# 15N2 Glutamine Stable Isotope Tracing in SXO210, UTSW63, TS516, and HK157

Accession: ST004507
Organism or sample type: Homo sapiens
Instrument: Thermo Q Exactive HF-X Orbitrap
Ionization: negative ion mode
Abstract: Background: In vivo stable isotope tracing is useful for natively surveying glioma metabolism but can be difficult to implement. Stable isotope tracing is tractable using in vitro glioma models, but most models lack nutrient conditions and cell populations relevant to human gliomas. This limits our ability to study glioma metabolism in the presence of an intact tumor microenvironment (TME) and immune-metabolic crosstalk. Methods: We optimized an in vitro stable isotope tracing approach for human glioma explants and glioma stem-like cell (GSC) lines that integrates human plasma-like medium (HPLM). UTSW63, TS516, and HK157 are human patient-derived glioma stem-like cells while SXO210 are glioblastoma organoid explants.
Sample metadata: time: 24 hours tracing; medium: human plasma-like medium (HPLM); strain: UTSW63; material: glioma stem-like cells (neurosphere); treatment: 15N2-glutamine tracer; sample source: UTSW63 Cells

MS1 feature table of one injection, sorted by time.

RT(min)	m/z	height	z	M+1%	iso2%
8.30	160.061	3.8e4	-	-	-
8.32	301.065	1.9e5	-	-	-
8.32	142.004	6.8e4	-	-	-
8.32	305.997	6.6e4	-	-	-
8.32	142.996	4.9e4	-	-	-
8.32	349.022	4.0e4	-	-	-
8.32	126.019	3.9e4	-	-	-
8.34	128.010	2.1e5	-	-	-
8.34	334.125	1.4e5	-	-	-
8.34	350.040	7.1e4	-	-	-
8.34	116.025	4.4e4	-	-	-
8.34	85.999	4.3e4	-	-	-
8.36	267.072	2.0e5	-	-	-
8.36	132.033	9.2e4	-	-	-
8.36	169.056	8.9e4	-	-	-
8.36	155.947	6.3e4	-	-	-
8.36	119.059	5.6e4	-	-	-
8.36	366.014	5.0e4	-	-	-
8.36	155.037	4.3e4	-	-	-
8.36	185.154	3.8e4	-	-	-
8.36	181.071	3.2e4	-	-	-
8.38	114.019	2.0e5	-	-	-
8.38	236.015	1.9e5	-	-	-
8.38	134.046	1.8e5	-	-	-
8.38	92.928	8.1e4	-	-	-
8.38	169.011	5.6e4	-	-	-
8.38	302.890	5.0e4	-	-	-
8.38	547.121	4.9e4	-	-	-
8.38	318.921	4.3e4	-	-	-
8.38	330.919	4.1e4	-	-	-
8.38	120.035	3.6e4	-	-	-
8.38	222.936	3.3e4	-	-	-
8.39	170.019	4.9e5	-	-	-
8.39	154.012	4.5e5	-	-	-
8.39	428.026	4.1e5	1	13	-
8.39	287.049	2.8e5	-	-	-
8.39	115.003	2.7e5	-	-	-
8.39	487.099	1.7e5	-	-	-
8.39	251.989	1.6e5	-	-	-
8.39	217.007	1.4e5	-	-	-
8.39	169.986	1.1e5	-	-	-
8.39	189.988	1.0e5	-	-	-
8.39	116.928	8.8e4	-	-	-
8.39	251.070	8.1e4	-	-	-
8.39	133.027	6.2e4	-	-	-
8.39	379.082	6.2e4	-	-	-
8.39	227.944	6.1e4	-	-	-
8.39	380.905	4.7e4	-	-	-
8.39	267.963	4.5e4	-	-	-
8.39	80.012	4.2e4	-	-	-
8.39	346.987	4.2e4	-	-	-
8.39	237.124	4.1e4	-	-	-
8.39	139.975	3.8e4	-	-	-
8.41	429.057	5.2e5	1	12	-
8.41	451.040	8.8e4	-	-	-
8.41	467.013	4.1e4	-	-	-
8.41	101.042	4.0e4	-	-	-
8.41	291.981	3.8e4	-	-	-
8.41	146.966	3.5e4	-	-	-
8.41	280.903	3.5e4	-	-	-
8.41	388.891	3.4e4	-	-	-
8.43	185.118	5.6e4	-	-	-
8.43	167.994	4.4e4	-	-	-
8.43	72.009	4.2e4	-	-	-
8.43	135.045	4.1e4	-	-	-
8.43	229.083	4.0e4	-	-	-
8.43	94.998	3.8e4	-	-	-
8.43	271.018	3.6e4	-	-	-
8.45	164.011	5.3e5	2	18	-
8.45	274.104	1.7e5	-	-	-
8.45	276.931	1.1e5	-	-	-
8.45	173.045	6.8e4	-	-	-
8.45	302.947	6.5e4	-	-	-
8.45	313.930	6.3e4	-	-	-
8.45	288.909	6.3e4	-	-	-
8.45	119.031	4.8e4	-	-	-
8.45	241.217	4.7e4	-	-	-
8.45	125.001	4.4e4	-	-	-
8.45	137.035	3.8e4	-	-	-
8.45	248.057	3.5e4	-	-	-
8.45	296.086	3.4e4	-	-	-
8.45	178.934	3.4e4	-	-	-
8.45	172.916	3.3e4	-	-	-
8.45	132.982	3.3e4	-	-	-
8.47	351.012	6.6e5	1	10	-
8.47	154.947	6.0e5	-	-	-
8.47	366.986	3.1e5	1	11	9
8.47	116.972	2.1e5	-	-	-
8.47	235.953	1.9e5	-	-	-
8.47	174.954	1.6e5	-	-	-
8.47	220.944	1.6e5	-	-	-
8.47	313.052	1.5e5	-	-	-
8.47	218.066	1.3e5	-	-	-
8.47	340.924	1.3e5	-	-	-
8.47	448.989	1.2e5	-	-	-
8.47	433.015	1.1e5	-	-	-
8.47	148.999	9.0e4	-	-	-
8.47	220.887	8.9e4	-	-	-
8.47	286.916	6.2e4	-	-	-
8.47	292.891	6.0e4	-	-	-
